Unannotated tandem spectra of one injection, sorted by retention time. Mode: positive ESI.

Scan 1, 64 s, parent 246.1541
peak 69.0374 / 3 | peak 83.0197 / 5 |
peak 84.0497 / 3 | peak 84.9981 / 100 |
peak 86.0028 / 4 | peak 86.0664 / 22 |
peak 115.0267 / 5 | peak 120.0541 / 6 |
peak 129.0777 / 6 | peak 139.0666 / 3 |
peak 144.0779 / 11 | peak 185.0598 / 3 |
peak 187.0756 / 9 | peak 246.1544 / 8

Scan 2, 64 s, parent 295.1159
peak 84.0135 / 16 | peak 120.0544 / 74 |
peak 121.0589 / 6 | peak 131.0229 / 3 |
peak 136.0370 / 100 | peak 158.0717 / 4 |
peak 164.0719 / 5 | peak 166.0643 / 19 |
peak 186.0713 / 6 | peak 216.0823 / 4 |
peak 231.0952 / 6 | peak 233.0758 / 9 |
peak 247.0575 / 3 | peak 293.0992 / 13

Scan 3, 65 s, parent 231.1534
peak 69.0380 / 5 | peak 70.0330 / 41 |
peak 71.0365 / 3 | peak 72.0489 / 58 |
peak 86.0662 / 86 | peak 87.0698 / 3 |
peak 116.0439 / 100 | peak 117.0470 / 8 |
peak 132.0784 / 4 | peak 164.0101 / 4

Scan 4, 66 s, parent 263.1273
peak 84.0138 / 5 | peak 86.0661 / 30 |
peak 103.0260 / 12 | peak 104.0254 / 4 |
peak 116.0435 / 4 | peak 120.0542 / 100 |
peak 122.0440 / 4 | peak 132.0553 / 6 |
peak 144.0573 / 6 | peak 150.0350 / 6 |
peak 159.0697 / 6 | peak 170.0377 / 5 |
peak 180.0061 / 4 | peak 233.0763 / 10

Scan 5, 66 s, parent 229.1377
peak 69.0380 / 3 | peak 70.0328 / 31 |
peak 72.0490 / 32 | peak 84.0135 / 3 |
peak 86.0661 / 53 | peak 87.0699 / 2 |
peak 116.0440 / 100 | peak 117.0471 / 3

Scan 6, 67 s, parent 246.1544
peak 84.0509 / 3 | peak 84.9982 / 100 |
peak 86.0027 / 5 | peak 86.0662 / 22 |
peak 120.0541 / 3 | peak 129.0544 / 2 |
peak 129.0778 / 3 | peak 144.0779 / 7 |
peak 158.0707 / 2 | peak 172.0497 / 2 |
peak 182.0434 / 4 | peak 187.0759 / 11 |
peak 201.0477 / 2 | peak 246.1565 / 7

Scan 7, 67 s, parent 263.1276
peak 84.0141 / 4 | peak 86.0664 / 32 |
peak 91.0244 / 4 | peak 103.0268 / 14 |
peak 104.0250 / 6 | peak 120.0547 / 100 |
peak 132.0539 / 4 | peak 133.0071 / 8 |
peak 144.0545 / 5 | peak 150.0346 / 7 |
peak 159.0678 / 10 | peak 170.0386 / 5 |
peak 180.0078 / 6 | peak 233.0743 / 11

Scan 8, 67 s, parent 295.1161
peak 84.0138 / 13 | peak 119.0078 / 5 |
peak 120.0544 / 64 | peak 121.0578 / 4 |
peak 136.0370 / 100 | peak 137.0396 / 4 |
peak 164.0703 / 4 | peak 166.0643 / 19 |
peak 186.0710 / 4 | peak 216.0848 / 5 |
peak 231.0956 / 6 | peak 233.0766 / 9 |
peak 247.0537 / 3 | peak 293.1000 / 10

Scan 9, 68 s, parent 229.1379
peak 70.0327 / 32 | peak 71.0355 / 2 |
peak 72.0487 / 39 | peak 86.0664 / 51 |
peak 87.0695 / 2 | peak 116.0439 / 100 |
peak 117.0473 / 3 | peak 132.0764 / 3

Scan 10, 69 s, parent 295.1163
peak 84.0147 / 13 | peak 102.0261 / 4 |
peak 103.0254 / 3 | peak 120.0545 / 64 |
peak 121.0577 / 5 | peak 136.0371 / 100 |
peak 137.0395 / 3 | peak 164.0710 / 6 |
peak 166.0639 / 18 | peak 186.0713 / 6 |
peak 216.0828 / 3 | peak 231.0953 / 7 |
peak 233.0764 / 8 | peak 293.0996 / 10

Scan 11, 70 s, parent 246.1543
peak 84.0501 / 3 | peak 84.9980 / 100 |
peak 86.0663 / 25 | peak 87.0693 / 3 |
peak 144.0781 / 14 | peak 187.0760 / 7 |
peak 246.1552 / 13

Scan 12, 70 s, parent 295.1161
peak 84.0141 / 12 | peak 102.0272 / 4 |
peak 119.0085 / 3 | peak 120.0546 / 63 |
peak 121.0578 / 4 | peak 131.0233 / 3 |
peak 136.0370 / 100 | peak 137.0401 / 3 |
peak 164.0702 / 5 | peak 166.0642 / 17 |
peak 186.0708 / 4 | peak 231.0961 / 6 |
peak 233.0749 / 10 | peak 293.1007 / 7

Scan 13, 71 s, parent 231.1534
peak 70.0328 / 35 | peak 72.0486 / 82 |
peak 84.0504 / 3 | peak 86.0665 / 58 |
peak 110.0432 / 2 | peak 116.0438 / 100 |
peak 117.0464 / 6 | peak 132.0779 / 5 |
peak 149.0826 / 2 | peak 164.0121 / 16 |
peak 165.0217 / 6 | peak 181.0411 / 2 |
peak 193.0404 / 7 | peak 217.0788 / 4

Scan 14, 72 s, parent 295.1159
peak 84.0137 / 9 | peak 102.0273 / 4 |
peak 119.0094 / 3 | peak 120.0545 / 50 |
peak 121.0577 / 4 | peak 136.0370 / 100 |
peak 137.0376 / 3 | peak 164.0715 / 2 |
peak 166.0640 / 13 | peak 186.0709 / 3 |
peak 231.0959 / 5 | peak 233.0756 / 7 |
peak 247.0559 / 2 | peak 293.0995 / 9

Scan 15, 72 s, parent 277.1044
peak 84.0136 / 23 | peak 91.0243 / 20 |
peak 120.0547 / 100 | peak 130.0417 / 26 |
peak 132.0559 / 64 | peak 144.0573 / 67 |
peak 145.0759 / 21 | peak 146.0358 / 51 |
peak 159.0698 / 95 | peak 166.0645 / 17 |
peak 170.0377 / 18 | peak 188.0505 / 70 |
peak 189.0557 / 17 | peak 233.0759 / 26

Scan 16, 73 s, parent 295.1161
peak 84.0142 / 6 | peak 119.0085 / 3 |
peak 120.0545 / 34 | peak 121.0577 / 4 |
peak 136.0371 / 100 | peak 137.0389 / 3 |
peak 166.0644 / 7 | peak 186.0710 / 3 |
peak 216.0835 / 2 | peak 231.0946 / 2 |
peak 233.0757 / 11 | peak 234.0904 / 3 |
peak 247.0541 / 2 | peak 293.0999 / 11

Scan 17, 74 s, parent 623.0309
peak 283.1141 / 5 | peak 289.9297 / 6 |
peak 331.9424 / 10 | peak 351.9491 / 7 |
peak 393.9638 / 18 | peak 413.9689 / 10 |
peak 415.9652 / 11 | peak 455.9832 / 13 |
peak 475.9873 / 17 | peak 477.9844 / 32 |
peak 540.0034 / 88 | peak 541.0051 / 9 |
peak 558.0136 / 27 | peak 623.0315 / 100

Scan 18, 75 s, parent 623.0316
peak 269.9204 / 5 | peak 289.9284 / 6 |
peak 331.9432 / 8 | peak 351.9491 / 6 |
peak 393.9637 / 18 | peak 413.9695 / 11 |
peak 415.9658 / 12 | peak 455.9818 / 17 |
peak 475.9893 / 17 | peak 477.9846 / 33 |
peak 540.0033 / 88 | peak 541.0073 / 10 |
peak 558.0137 / 28 | peak 623.0311 / 100

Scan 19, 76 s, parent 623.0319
peak 283.1163 / 6 | peak 289.9300 / 6 |
peak 331.9433 / 9 | peak 393.9624 / 15 |
peak 413.9692 / 9 | peak 415.9655 / 13 |
peak 455.9810 / 16 | peak 457.9776 / 5 |
peak 475.9916 / 16 | peak 477.9841 / 31 |
peak 540.0035 / 84 | peak 541.0063 / 7 |
peak 558.0135 / 24 | peak 623.0312 / 100

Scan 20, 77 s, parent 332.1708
peak 84.0143 / 41 | peak 86.0662 / 100 |
peak 102.0267 / 52 | peak 116.0441 / 27 |
peak 130.0613 / 36 | peak 132.0765 / 26 |
peak 144.0571 / 88 | peak 146.0366 / 20 |
peak 155.0585 / 25 | peak 173.0709 / 45 |
peak 188.0501 / 46 | peak 197.1098 / 22 |
peak 217.1011 / 41 | peak 243.1175 / 21

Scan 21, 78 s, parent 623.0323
peak 283.1165 / 5 | peak 289.9293 / 4 |
peak 331.9438 / 9 | peak 351.9502 / 6 |
peak 393.9634 / 15 | peak 413.9703 / 10 |
peak 415.9664 / 11 | peak 455.9814 / 14 |
peak 475.9890 / 17 | peak 477.9842 / 35 |
peak 540.0037 / 82 | peak 541.0094 / 9 |
peak 558.0146 / 28 | peak 623.0318 / 100

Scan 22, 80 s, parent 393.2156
peak 150.0683 / 53 | peak 164.0851 / 21 |
peak 182.0966 / 14 | peak 198.0934 / 20 |
peak 210.0945 / 15 | peak 212.1100 / 22 |
peak 216.1059 / 71 | peak 218.0631 / 17 |
peak 230.1222 / 100 | peak 307.1538 / 33 |
peak 309.1691 / 80 | peak 339.1803 / 17 |
peak 355.1770 / 22 | peak 357.1925 / 23

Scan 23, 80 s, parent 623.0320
peak 289.9294 / 6 | peak 331.9442 / 9 |
peak 351.9497 / 9 | peak 353.9453 / 5 |
peak 393.9626 / 17 | peak 413.9711 / 10 |
peak 415.9648 / 12 | peak 455.9806 / 17 |
peak 475.9906 / 17 | peak 477.9854 / 36 |
peak 540.0025 / 87 | peak 541.0029 / 8 |
peak 558.0144 / 29 | peak 623.0316 / 100

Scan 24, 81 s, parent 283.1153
peak 80.0188 / 21 | peak 81.0391 / 15 |
peak 84.0141 / 64 | peak 91.0249 / 6 |
peak 93.0282 / 15 | peak 102.0269 / 7 |
peak 108.0532 / 100 | peak 109.0378 / 18 |
peak 109.0560 / 7 | peak 126.0661 / 5 |
peak 130.0252 / 12 | peak 142.0988 / 13 |
peak 154.0633 / 7 | peak 174.0695 / 6

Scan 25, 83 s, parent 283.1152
peak 80.0184 / 24 | peak 81.0394 / 12 |
peak 84.0141 / 65 | peak 91.0234 / 8 |
peak 93.0276 / 16 | peak 102.0282 / 5 |
peak 108.0531 / 100 | peak 109.0371 / 20 |
peak 109.0557 / 7 | peak 126.0650 / 6 |
peak 130.0253 / 13 | peak 142.0978 / 14 |
peak 154.0638 / 7 | peak 174.0700 / 8

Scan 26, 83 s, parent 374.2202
peak 70.0336 / 9 | peak 72.0479 / 9 |
peak 84.0139 / 15 | peak 86.0665 / 100 |
peak 110.0442 / 13 | peak 129.0771 / 25 |
peak 130.0253 / 23 | peak 143.0930 / 10 |
peak 144.0564 / 15 | peak 147.0530 / 10 |
peak 148.0358 / 10 | peak 183.0939 / 10 |
peak 199.1608 / 37 | peak 261.1313 / 18

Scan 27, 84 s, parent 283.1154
peak 80.0188 / 28 | peak 81.0396 / 13 |
peak 84.0140 / 59 | peak 91.0253 / 6 |
peak 93.0280 / 17 | peak 108.0531 / 100 |
peak 109.0370 / 20 | peak 109.0574 / 6 |
peak 110.0684 / 5 | peak 120.0551 / 5 |
peak 126.0660 / 6 | peak 130.0249 / 12 |
peak 142.0988 / 10 | peak 174.0704 / 8

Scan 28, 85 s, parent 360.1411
peak 84.9981 / 42 | peak 86.0660 / 100 |
peak 97.0002 / 16 | peak 102.0265 / 19 |
peak 116.0439 / 25 | peak 127.0140 / 40 |
peak 129.0763 / 49 | peak 144.0420 / 21 |
peak 145.0251 / 35 | peak 162.0539 / 19 |
peak 163.0374 / 14 | peak 199.1613 / 15 |
peak 200.1096 / 15 | peak 215.1218 / 29

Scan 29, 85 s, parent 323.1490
peak 118.0390 / 5 | peak 120.0541 / 8 |
peak 137.0353 / 3 | peak 146.0361 / 13 |
peak 162.0325 / 11 | peak 164.0486 / 100 |
peak 165.0515 / 8 | peak 231.0608 / 2 |
peak 291.0834 / 4

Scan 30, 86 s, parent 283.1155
peak 80.0185 / 21 | peak 81.0394 / 12 |
peak 84.0138 / 68 | peak 91.0253 / 10 |
peak 93.0281 / 15 | peak 108.0531 / 100 |
peak 109.0374 / 22 | peak 109.0558 / 7 |
peak 110.0420 / 4 | peak 110.0693 / 4 |
peak 126.0667 / 5 | peak 130.0242 / 12 |
peak 142.0984 / 12 | peak 174.0686 / 6

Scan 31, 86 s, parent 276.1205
peak 91.0249 / 29 | peak 105.0059 / 29 |
peak 117.0431 / 47 | peak 129.0430 / 25 |
peak 143.0612 / 13 | peak 144.0564 / 56 |
peak 145.0413 / 24 | peak 145.0771 / 31 |
peak 146.0358 / 54 | peak 155.0633 / 39 |
peak 170.0384 / 14 | peak 172.0915 / 27 |
peak 188.0509 / 100 | peak 197.0869 / 21

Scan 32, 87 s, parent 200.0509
peak 127.0284 / 13 | peak 128.0257 / 6 |
peak 136.0163 / 2 | peak 145.0405 / 7 |
peak 146.0365 / 4 | peak 153.0334 / 3 |
peak 154.0423 / 100 | peak 155.0390 / 29 |
peak 156.0422 / 3 | peak 172.0533 / 21

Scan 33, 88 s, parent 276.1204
peak 86.0666 / 23 | peak 91.0238 / 15 |
peak 105.0062 / 18 | peak 120.0553 / 13 |
peak 144.0565 / 56 | peak 145.0400 / 14 |
peak 146.0366 / 63 | peak 155.0632 / 15 |
peak 159.0687 / 15 | peak 170.0376 / 16 |
peak 172.0905 / 18 | peak 188.0508 / 100 |
peak 189.0540 / 20 | peak 197.0883 / 12

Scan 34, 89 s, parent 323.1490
peak 110.0440 / 5 | peak 118.0387 / 8 |
peak 120.0541 / 9 | peak 127.0139 / 3 |
peak 131.0566 / 6 | peak 146.0363 / 13 |
peak 162.0323 / 11 | peak 164.0486 / 100 |
peak 165.0538 / 7 | peak 166.0641 / 3 |
peak 231.0581 / 3 | peak 247.0539 / 3 |
peak 291.0832 / 7 | peak 321.1529 / 8

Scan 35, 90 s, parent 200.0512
peak 127.0286 / 11 | peak 128.0244 / 4 |
peak 136.0131 / 4 | peak 145.0406 / 8 |
peak 153.0335 / 3 | peak 154.0421 / 100 |
peak 155.0391 / 30 | peak 156.0415 / 3 |
peak 172.0546 / 19

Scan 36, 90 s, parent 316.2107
peak 70.0330 / 35 | peak 86.0662 / 100 |
peak 116.0439 / 19 | peak 120.0546 / 17 |
peak 129.0768 / 17 | peak 169.1112 / 25 |
peak 171.1275 / 13 | peak 173.1074 / 41 |
peak 199.1627 / 16 | peak 203.1188 / 12 |
peak 215.1197 / 15 | peak 216.1026 / 10 |
peak 256.1339 / 13 | peak 274.1416 / 17

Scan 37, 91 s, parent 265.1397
peak 72.0488 / 10 | peak 86.0659 / 2 |
peak 103.0265 / 11 | peak 110.0439 / 6 |
peak 120.0542 / 100 | peak 121.0581 / 8 |
peak 136.0375 / 2 | peak 166.0650 / 3

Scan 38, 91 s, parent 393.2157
peak 120.0547 / 36 | peak 150.0680 / 56 |
peak 164.0480 / 16 | peak 164.0850 / 23 |
peak 198.0942 / 19 | peak 210.0948 / 16 |
peak 212.1098 / 25 | peak 216.1052 / 67 |
peak 230.1217 / 99 | peak 307.1525 / 36 |
peak 309.1679 / 100 | peak 339.1789 / 21 |
peak 355.1768 / 34 | peak 357.1909 / 16

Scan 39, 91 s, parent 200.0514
peak 127.0285 / 10 | peak 128.0242 / 2 |
peak 136.0153 / 2 | peak 145.0407 / 5 |
peak 146.0378 / 3 | peak 153.0331 / 2 |
peak 154.0419 / 100 | peak 155.0386 / 36 |
peak 156.0399 / 3 | peak 172.0538 / 18

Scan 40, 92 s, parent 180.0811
peak 77.0082 / 6 | peak 84.0492 / 12 |
peak 91.0261 / 9 | peak 93.0418 / 8 |
peak 94.0375 / 3 | peak 103.0257 / 42 |
peak 105.0171 / 3 | peak 108.0526 / 3 |
peak 118.0394 / 3 | peak 120.0546 / 100 |
peak 121.0386 / 8 | peak 121.0579 / 5 |
peak 127.0281 / 3 | peak 154.0438 / 3

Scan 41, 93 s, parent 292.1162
peak 84.0132 / 11 | peak 91.0246 / 9 |
peak 120.0545 / 57 | peak 132.0561 / 10 |
peak 144.0574 / 15 | peak 146.0362 / 40 |
peak 159.0699 / 16 | peak 186.0706 / 13 |
peak 188.0503 / 100 | peak 205.0772 / 9 |
peak 216.0849 / 11 | peak 221.0750 / 18 |
peak 234.0967 / 9 | peak 247.0558 / 10

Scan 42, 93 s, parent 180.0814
peak 77.0065 / 5 | peak 84.0507 / 13 |
peak 91.0246 / 5 | peak 93.0421 / 6 |
peak 94.0413 / 2 | peak 103.0261 / 40 |
peak 105.0151 / 3 | peak 120.0541 / 100 |
peak 121.0396 / 6 | peak 121.0576 / 7 |
peak 126.0276 / 2 | peak 127.0287 / 3 |
peak 136.0490 / 3 | peak 155.0372 / 6

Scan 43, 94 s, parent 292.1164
peak 84.0138 / 10 | peak 91.0239 / 9 |
peak 120.0544 / 77 | peak 130.0390 / 9 |
peak 132.0552 / 12 | peak 144.0565 / 14 |
peak 146.0365 / 49 | peak 159.0698 / 14 |
peak 170.0392 / 9 | peak 186.0708 / 11 |
peak 188.0506 / 100 | peak 189.0539 / 11 |
peak 221.0740 / 12 | peak 247.0528 / 8

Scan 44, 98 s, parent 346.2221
peak 84.0138 / 14 | peak 86.0665 / 100 |
peak 120.0521 / 17 | peak 144.0566 / 55 |
peak 157.1092 / 17 | peak 162.0527 / 15 |
peak 170.0383 / 10 | peak 199.0183 / 9 |
peak 199.1603 / 27 | peak 201.1038 / 14 |
peak 243.0135 / 11 | peak 255.0132 / 9 |
peak 283.0114 / 11 | peak 299.0024 / 12

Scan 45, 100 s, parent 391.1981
peak 84.0495 / 18 | peak 86.0654 / 27 |
peak 120.0545 / 57 | peak 129.0772 / 18 |
peak 150.0667 / 19 | peak 164.0489 / 20 |
peak 164.0845 / 27 | peak 212.1124 / 16 |
peak 216.1056 / 21 | peak 230.1216 / 100 |
peak 231.1255 / 15 | peak 307.1518 / 39 |
peak 309.1666 / 22 | peak 355.1788 / 27

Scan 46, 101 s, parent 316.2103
peak 70.0328 / 7 | peak 72.0474 / 7 |
peak 86.0665 / 100 | peak 87.0697 / 6 |
peak 116.0439 / 13 | peak 157.0747 / 6 |
peak 159.0425 / 12 | peak 173.1076 / 16 |
peak 188.0498 / 5 | peak 197.0247 / 6 |
peak 199.1605 / 29 | peak 203.1203 / 15 |
peak 216.1042 / 14 | peak 233.0775 / 10

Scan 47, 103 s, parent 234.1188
peak 69.0378 / 14 | peak 86.0659 / 12 |
peak 95.0562 / 25 | peak 102.0269 / 56 |
peak 105.0402 / 12 | peak 120.0545 / 12 |
peak 132.0564 / 30 | peak 133.0633 / 100 |
peak 134.0692 / 12 | peak 140.0821 / 64 |
peak 144.0211 / 83 | peak 146.0740 / 11 |
peak 158.0932 / 50 | peak 216.1214 / 10

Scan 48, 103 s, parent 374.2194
peak 72.0484 / 14 | peak 84.0500 / 11 |
peak 86.0663 / 100 | peak 116.0429 / 11 |
peak 120.0558 / 13 | peak 129.0772 / 28 |
peak 130.0227 / 13 | peak 144.0422 / 12 |
peak 148.0366 / 24 | peak 197.1470 / 13 |
peak 199.1616 / 28 | peak 201.1041 / 11 |
peak 215.1213 / 10 | peak 261.1287 / 16

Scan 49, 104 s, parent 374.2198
peak 70.0319 / 14 | peak 84.0144 / 13 |
peak 84.0495 / 12 | peak 86.0662 / 100 |
peak 120.0531 / 16 | peak 129.0773 / 39 |
peak 130.0244 / 17 | peak 144.0434 / 19 |
peak 148.0364 / 21 | peak 161.0699 / 10 |
peak 175.0964 / 12 | peak 197.1459 / 19 |
peak 199.1615 / 27 | peak 261.1292 / 19

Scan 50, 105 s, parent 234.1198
peak 69.0362 / 13 | peak 84.0515 / 12 |
peak 95.0564 / 12 | peak 98.9473 / 17 |
peak 102.0272 / 66 | peak 120.0368 / 11 |
peak 132.0561 / 68 | peak 133.0637 / 100 |
peak 134.0684 / 27 | peak 140.0827 / 32 |
peak 144.0210 / 83 | peak 146.0729 / 25 |
peak 155.0463 / 11 | peak 158.0952 / 24

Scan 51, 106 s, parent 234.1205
peak 69.0373 / 7 | peak 79.0226 / 9 |
peak 102.0271 / 44 | peak 110.0435 / 8 |
peak 120.0558 / 8 | peak 131.0590 / 7 |
peak 132.0557 / 43 | peak 133.0635 / 100 |
peak 140.0833 / 12 | peak 144.0208 / 39 |
peak 146.0766 / 6 | peak 147.0809 / 8 |
peak 158.0946 / 15 | peak 164.0109 / 6

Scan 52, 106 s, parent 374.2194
peak 84.0147 / 10 | peak 84.0503 / 16 |
peak 86.0664 / 100 | peak 116.0434 / 10 |
peak 120.0554 / 11 | peak 129.0765 / 49 |
peak 130.0247 / 10 | peak 130.0772 / 9 |
peak 144.0423 / 12 | peak 148.0370 / 20 |
peak 162.0524 / 14 | peak 199.1608 / 39 |
peak 227.1575 / 8 | peak 261.1272 / 24

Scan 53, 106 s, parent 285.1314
peak 72.0482 / 10 | peak 84.0144 / 43 |
peak 84.0503 / 9 | peak 86.0288 / 11 |
peak 86.0672 / 18 | peak 100.0477 / 20 |
peak 108.0521 / 16 | peak 110.0688 / 24 |
peak 116.0454 / 9 | peak 142.0981 / 100 |
peak 144.0571 / 38 | peak 154.0437 / 11 |
peak 171.0714 / 17 | peak 180.9915 / 11

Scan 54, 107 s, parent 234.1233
peak 69.0371 / 5 | peak 73.0334 / 5 |
peak 86.0684 / 8 | peak 87.0144 / 6 |
peak 102.0271 / 17 | peak 120.0527 / 5 |
peak 132.0561 / 34 | peak 133.0633 / 100 |
peak 134.0666 / 14 | peak 140.0830 / 7 |
peak 144.0207 / 24 | peak 146.0719 / 14 |
peak 147.0815 / 4 | peak 173.1104 / 4

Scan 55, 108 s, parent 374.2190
peak 70.0310 / 8 | peak 84.0499 / 28 |
peak 86.0661 / 100 | peak 116.0421 / 18 |
peak 120.0570 / 8 | peak 129.0765 / 46 |
peak 130.0239 / 7 | peak 144.0413 / 12 |
peak 148.0361 / 22 | peak 152.1207 / 7 |
peak 162.0510 / 8 | peak 197.1438 / 14 |
peak 199.1601 / 25 | peak 261.1277 / 19

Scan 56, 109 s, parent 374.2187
peak 70.0337 / 14 | peak 84.0500 / 39 |
peak 86.0664 / 100 | peak 110.0446 / 14 |
peak 116.0438 / 14 | peak 120.0541 / 18 |
peak 129.0761 / 64 | peak 130.0786 / 17 |
peak 148.0371 / 21 | peak 197.1449 / 21 |
peak 199.1605 / 41 | peak 200.1661 / 11 |
peak 215.1210 / 19 | peak 261.1282 / 26

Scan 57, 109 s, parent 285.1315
peak 70.0318 / 9 | peak 84.0146 / 23 |
peak 86.0654 / 19 | peak 99.0272 / 8 |
peak 110.0690 / 22 | peak 116.0442 / 7 |
peak 142.0983 / 100 | peak 143.0993 / 7 |
peak 144.0574 / 57 | peak 154.0432 / 10 |
peak 156.0561 / 13 | peak 156.0793 / 10 |
peak 176.0853 / 9 | peak 180.9927 / 12

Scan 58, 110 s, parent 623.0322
peak 289.9298 / 7 | peak 331.9436 / 11 |
peak 351.9510 / 6 | peak 393.9640 / 19 |
peak 413.9683 / 13 | peak 415.9679 / 13 |
peak 455.9821 / 18 | peak 457.9773 / 6 |
peak 475.9889 / 20 | peak 477.9846 / 35 |
peak 540.0032 / 87 | peak 541.0082 / 9 |
peak 558.0144 / 26 | peak 623.0317 / 100

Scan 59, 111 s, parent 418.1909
peak 86.0659 / 15 | peak 110.0433 / 5 |
peak 136.9985 / 49 | peak 144.0549 / 6 |
peak 156.0537 / 5 | peak 164.0472 / 6 |
peak 180.9916 / 13 | peak 194.0620 / 100 |
peak 195.0638 / 12 | peak 208.0774 / 8 |
peak 220.0423 / 17 | peak 265.1395 / 5 |
peak 282.1672 / 12 | peak 418.1902 / 33

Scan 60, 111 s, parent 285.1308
peak 84.0139 / 21 | peak 84.0526 / 12 |
peak 86.0666 / 25 | peak 110.0427 / 15 |
peak 110.0712 / 21 | peak 116.0445 / 11 |
peak 142.0978 / 83 | peak 143.0984 / 11 |
peak 144.0572 / 100 | peak 154.0426 / 17 |
peak 158.0686 / 14 | peak 170.0947 / 14 |
peak 171.0714 / 11 | peak 180.9925 / 21

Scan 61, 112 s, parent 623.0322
peak 289.9305 / 6 | peak 331.9432 / 12 |
peak 351.9511 / 6 | peak 393.9626 / 21 |
peak 413.9714 / 15 | peak 415.9650 / 14 |
peak 455.9836 / 15 | peak 457.9761 / 6 |
peak 475.9883 / 23 | peak 477.9835 / 36 |
peak 540.0030 / 93 | peak 541.0051 / 9 |
peak 558.0140 / 31 | peak 623.0312 / 100

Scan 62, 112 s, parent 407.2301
peak 86.0667 / 28 | peak 129.0762 / 15 |
peak 152.0466 / 18 | peak 164.0494 / 22 |
peak 164.0845 / 51 | peak 194.0987 / 16 |
peak 196.1142 / 21 | peak 212.1113 / 47 |
peak 230.1214 / 100 | peak 245.1720 / 24 |
peak 323.1866 / 84 | peak 324.1859 / 19 |
peak 353.2000 / 14 | peak 371.2074 / 33

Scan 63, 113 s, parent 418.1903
peak 86.0662 / 18 | peak 116.0440 / 8 |
peak 129.0763 / 7 | peak 136.9984 / 29 |
peak 169.1115 / 6 | peak 180.9911 / 6 |
peak 187.0887 / 7 | peak 194.0617 / 100 |
peak 195.0668 / 10 | peak 201.1042 / 5 |
peak 208.0781 / 7 | peak 220.0441 / 14 |
peak 282.1695 / 14 | peak 418.1887 / 22

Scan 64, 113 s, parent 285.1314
peak 70.0333 / 15 | peak 84.0149 / 15 |
peak 86.0660 / 14 | peak 110.0440 / 12 |
peak 110.0695 / 32 | peak 116.0432 / 17 |
peak 142.0990 / 71 | peak 144.0569 / 100 |
peak 154.0416 / 9 | peak 170.0363 / 12 |
peak 171.0710 / 10 | peak 176.0866 / 12 |
peak 180.9929 / 32 | peak 182.0416 / 12

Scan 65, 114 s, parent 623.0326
peak 289.9305 / 6 | peak 331.9427 / 12 |
peak 351.9501 / 7 | peak 393.9630 / 25 |
peak 413.9714 / 16 | peak 415.9656 / 15 |
peak 455.9819 / 17 | peak 457.9789 / 7 |
peak 475.9886 / 19 | peak 477.9861 / 35 |
peak 540.0034 / 96 | peak 541.0087 / 10 |
peak 558.0153 / 28 | peak 623.0314 / 100

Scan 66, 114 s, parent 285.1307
peak 70.0330 / 8 | peak 84.0145 / 23 |
peak 86.0667 / 24 | peak 100.0480 / 9 |
peak 110.0697 / 18 | peak 116.0440 / 7 |
peak 120.0565 / 6 | peak 142.0986 / 40 |
peak 144.0569 / 100 | peak 154.0406 / 17 |
peak 156.0583 / 16 | peak 171.0710 / 9 |
peak 180.9919 / 26 | peak 182.0386 / 12

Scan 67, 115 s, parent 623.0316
peak 289.9288 / 5 | peak 331.9456 / 10 |
peak 351.9495 / 9 | peak 353.9449 / 4 |
peak 393.9626 / 18 | peak 413.9695 / 12 |
peak 415.9646 / 10 | peak 455.9807 / 16 |
peak 475.9883 / 18 | peak 477.9857 / 32 |
peak 540.0032 / 92 | peak 541.0070 / 9 |
peak 558.0142 / 29 | peak 623.0306 / 100

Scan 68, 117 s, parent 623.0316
peak 289.9302 / 6 | peak 331.9427 / 9 |
peak 351.9501 / 6 | peak 393.9627 / 19 |
peak 413.9705 / 13 | peak 415.9647 / 10 |
peak 455.9815 / 14 | peak 457.9772 / 5 |
peak 475.9887 / 20 | peak 477.9857 / 28 |
peak 540.0034 / 84 | peak 541.0074 / 7 |
peak 558.0147 / 22 | peak 623.0306 / 100

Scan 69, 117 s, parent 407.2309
peak 86.0670 / 23 | peak 164.0483 / 16 |
peak 164.0845 / 50 | peak 168.0796 / 11 |
peak 194.0984 / 13 | peak 196.1136 / 14 |
peak 210.0941 / 13 | peak 212.1101 / 46 |
peak 230.1223 / 95 | peak 245.1703 / 13 |
peak 323.1845 / 100 | peak 324.1871 / 28 |
peak 353.1971 / 14 | peak 371.2109 / 39

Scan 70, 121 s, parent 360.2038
peak 84.9985 / 26 | peak 86.0660 / 100 |
peak 102.0266 / 20 | peak 110.0431 / 25 |
peak 127.0133 / 17 | peak 129.0767 / 20 |
peak 145.0249 / 24 | peak 156.0780 / 17 |
peak 173.1071 / 20 | peak 183.0925 / 43 |
peak 197.1075 / 20 | peak 199.1596 / 18 |
peak 201.1042 / 40 | peak 215.1189 / 17

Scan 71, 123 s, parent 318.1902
peak 72.0485 / 32 | peak 86.0664 / 44 |
peak 110.0432 / 9 | peak 114.0633 / 10 |
peak 116.0433 / 7 | peak 120.0560 / 7 |
peak 128.0830 / 9 | peak 129.0772 / 7 |
peak 142.0983 / 9 | peak 159.0903 / 100 |
peak 171.1272 / 12 | peak 173.1071 / 24 |
peak 199.1597 / 7 | peak 316.1200 / 9

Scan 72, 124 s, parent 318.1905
peak 72.0485 / 23 | peak 86.0660 / 30 |
peak 110.0450 / 6 | peak 114.0642 / 8 |
peak 120.0522 / 5 | peak 128.0824 / 6 |
peak 156.0544 / 8 | peak 159.0903 / 100 |
peak 160.0932 / 6 | peak 171.1287 / 6 |
peak 173.1073 / 21 | peak 187.0873 / 6 |
peak 187.1226 / 6 | peak 316.1245 / 10

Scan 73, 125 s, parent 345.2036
peak 86.0667 / 100 | peak 127.0608 / 36 |
peak 129.0783 / 23 | peak 141.0779 / 37 |
peak 142.0624 / 18 | peak 155.0936 / 22 |
peak 157.1104 / 15 | peak 169.0755 / 33 |
peak 183.0917 / 16 | peak 186.1043 / 42 |
peak 187.0882 / 42 | peak 199.1642 / 15 |
peak 200.1196 / 16 | peak 201.1050 / 16

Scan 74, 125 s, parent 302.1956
peak 70.0329 / 26 | peak 72.0487 / 47 |
peak 84.0507 / 12 | peak 86.0658 / 56 |
peak 116.0446 / 25 | peak 120.0542 / 13 |
peak 128.0446 / 24 | peak 130.0712 / 12 |
peak 143.0940 / 86 | peak 146.0360 / 44 |
peak 157.1107 / 19 | peak 158.0928 / 15 |
peak 173.1068 / 12 | peak 188.0502 / 100

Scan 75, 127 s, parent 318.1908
peak 72.0491 / 32 | peak 86.0663 / 46 |
peak 110.0427 / 8 | peak 114.0636 / 17 |
peak 116.0445 / 10 | peak 120.0542 / 9 |
peak 129.0764 / 11 | peak 159.0901 / 100 |
peak 160.0927 / 6 | peak 171.1274 / 25 |
peak 173.1071 / 32 | peak 187.1236 / 9 |
peak 199.1610 / 8 | peak 217.1349 / 8

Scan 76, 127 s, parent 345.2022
peak 86.0665 / 86 | peak 127.0609 / 25 |
peak 129.0766 / 39 | peak 141.0786 / 55 |
peak 144.0412 / 26 | peak 155.0959 / 28 |
peak 157.1107 / 36 | peak 162.0535 / 25 |
peak 169.0757 / 58 | peak 183.0926 / 26 |
peak 186.1034 / 100 | peak 187.0879 / 93 |
peak 200.1203 / 68 | peak 201.1037 / 26

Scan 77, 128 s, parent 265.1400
peak 70.0323 / 3 | peak 72.0487 / 33 |
peak 93.0403 / 2 | peak 103.0263 / 9 |
peak 116.0437 / 10 | peak 120.0543 / 100 |
peak 121.0580 / 7 | peak 149.0360 / 3 |
peak 166.0642 / 12

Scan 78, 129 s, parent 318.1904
peak 72.0486 / 30 | peak 86.0664 / 46 |
peak 87.0243 / 6 | peak 87.0696 / 6 |
peak 114.0644 / 14 | peak 116.0439 / 10 |
peak 120.0530 / 6 | peak 129.0765 / 8 |
peak 159.0899 / 100 | peak 160.0929 / 7 |
peak 171.1276 / 24 | peak 173.1068 / 31 |
peak 199.1606 / 7 | peak 217.1382 / 6

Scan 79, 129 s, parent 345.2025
peak 72.0485 / 35 | peak 86.0663 / 100 |
peak 127.0607 / 51 | peak 129.0763 / 31 |
peak 132.0766 / 29 | peak 141.0774 / 77 |
peak 142.0627 / 50 | peak 155.0949 / 35 |
peak 166.0646 / 30 | peak 169.0753 / 42 |
peak 186.1032 / 68 | peak 187.0876 / 85 |
peak 200.1192 / 33 | peak 299.0051 / 22

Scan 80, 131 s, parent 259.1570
peak 70.0329 / 14 | peak 84.0508 / 35 |
peak 86.0295 / 17 | peak 86.0660 / 29 |
peak 98.0310 / 30 | peak 103.0251 / 29 |
peak 110.0437 / 12 | peak 116.0431 / 19 |
peak 120.0546 / 100 | peak 125.0704 / 21 |
peak 128.0552 / 17 | peak 146.0700 / 29 |
peak 154.0997 / 86 | peak 200.1087 / 71

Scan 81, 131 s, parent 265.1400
peak 70.0328 / 6 | peak 72.0488 / 14 |
peak 93.0410 / 2 | peak 103.0259 / 12 |
peak 116.0439 / 23 | peak 120.0546 / 100 |
peak 121.0579 / 9 | peak 166.0645 / 4 |
peak 220.1149 / 2

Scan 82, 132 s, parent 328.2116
peak 70.0325 / 15 | peak 72.0493 / 19 |
peak 84.0510 / 9 | peak 86.0665 / 100 |
peak 110.0435 / 9 | peak 116.0440 / 74 |
peak 129.0757 / 9 | peak 173.1080 / 12 |
peak 185.1442 / 69 | peak 213.1415 / 9 |
peak 215.1206 / 12 | peak 229.0320 / 13 |
peak 257.0310 / 13 | peak 285.0265 / 9

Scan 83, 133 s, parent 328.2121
peak 70.0329 / 18 | peak 72.0482 / 19 |
peak 86.0662 / 100 | peak 110.0434 / 11 |
peak 116.0441 / 82 | peak 120.0546 / 9 |
peak 129.0767 / 14 | peak 173.1073 / 11 |
peak 185.1442 / 70 | peak 213.1391 / 8 |
peak 215.1217 / 10 | peak 229.0314 / 10 |
peak 257.0301 / 9 | peak 285.0262 / 8

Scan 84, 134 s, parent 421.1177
peak 86.0661 / 6 | peak 116.0437 / 3 |
peak 120.0543 / 4 | peak 129.0766 / 3 |
peak 150.0686 / 5 | peak 164.0484 / 13 |
peak 182.0240 / 13 | peak 194.0611 / 6 |
peak 220.0432 / 100 | peak 221.0460 / 17 |
peak 236.0762 / 4 | peak 248.0404 / 8 |
peak 266.0513 / 28 | peak 267.0550 / 4

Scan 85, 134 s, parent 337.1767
peak 84.0504 / 4 | peak 86.0660 / 10 |
peak 110.0437 / 7 | peak 120.0545 / 7 |
peak 129.0770 / 11 | peak 132.0771 / 4 |
peak 140.0458 / 4 | peak 173.1083 / 4 |
peak 175.1002 / 4 | peak 216.1200 / 27 |
peak 217.1245 / 5 | peak 234.1324 / 100 |
peak 235.1346 / 12 | peak 293.1819 / 11

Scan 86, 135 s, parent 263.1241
peak 70.0326 / 5 | peak 93.0403 / 3 |
peak 103.0264 / 11 | peak 116.0440 / 25 |
peak 120.0544 / 100 | peak 121.0574 / 8

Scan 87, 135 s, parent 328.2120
peak 70.0323 / 22 | peak 72.0490 / 17 |
peak 84.0502 / 12 | peak 86.0664 / 100 |
peak 110.0439 / 15 | peak 116.0438 / 96 |
peak 129.0768 / 16 | peak 173.1070 / 13 |
peak 175.0998 / 10 | peak 185.1446 / 68 |
peak 215.1212 / 12 | peak 229.0335 / 15 |
peak 229.1391 / 8 | peak 257.0287 / 18

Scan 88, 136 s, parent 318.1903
peak 72.0485 / 14 | peak 84.0501 / 6 |
peak 86.0664 / 27 | peak 87.0254 / 5 |
peak 102.0269 / 5 | peak 114.0639 / 18 |
peak 116.0448 / 12 | peak 120.0542 / 11 |
peak 129.0773 / 8 | peak 159.0905 / 100 |
peak 160.0940 / 6 | peak 173.0709 / 5 |
peak 173.1070 / 11 | peak 187.0856 / 5

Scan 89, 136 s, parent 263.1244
peak 70.0325 / 6 | peak 86.0650 / 2 |
peak 103.0263 / 12 | peak 116.0438 / 25 |
peak 120.0545 / 100 | peak 121.0577 / 9

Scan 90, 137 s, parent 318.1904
peak 72.0487 / 14 | peak 84.0501 / 5 |
peak 86.0661 / 23 | peak 102.0646 / 6 |
peak 114.0642 / 13 | peak 116.0432 / 6 |
peak 120.0539 / 9 | peak 129.0769 / 7 |
peak 132.0763 / 4 | peak 159.0903 / 100 |
peak 160.0931 / 5 | peak 173.0719 / 4 |
peak 173.1075 / 6 | peak 187.0862 / 5

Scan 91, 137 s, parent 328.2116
peak 70.0334 / 24 | peak 72.0491 / 21 |
peak 86.0664 / 100 | peak 110.0443 / 17 |
peak 116.0438 / 78 | peak 129.0768 / 9 |
peak 173.1066 / 15 | peak 175.0983 / 9 |
peak 183.1276 / 15 | peak 185.1446 / 59 |
peak 215.1209 / 13 | peak 229.0329 / 15 |
peak 229.1373 / 12 | peak 257.0300 / 12

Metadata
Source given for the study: Several mushrooms species
MS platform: impact HD
Run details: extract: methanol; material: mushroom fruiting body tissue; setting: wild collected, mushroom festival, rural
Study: Mount Pisgah Mushrooms 2019 Samples
Tags: Mushrooms, Mount Pisgah
Repository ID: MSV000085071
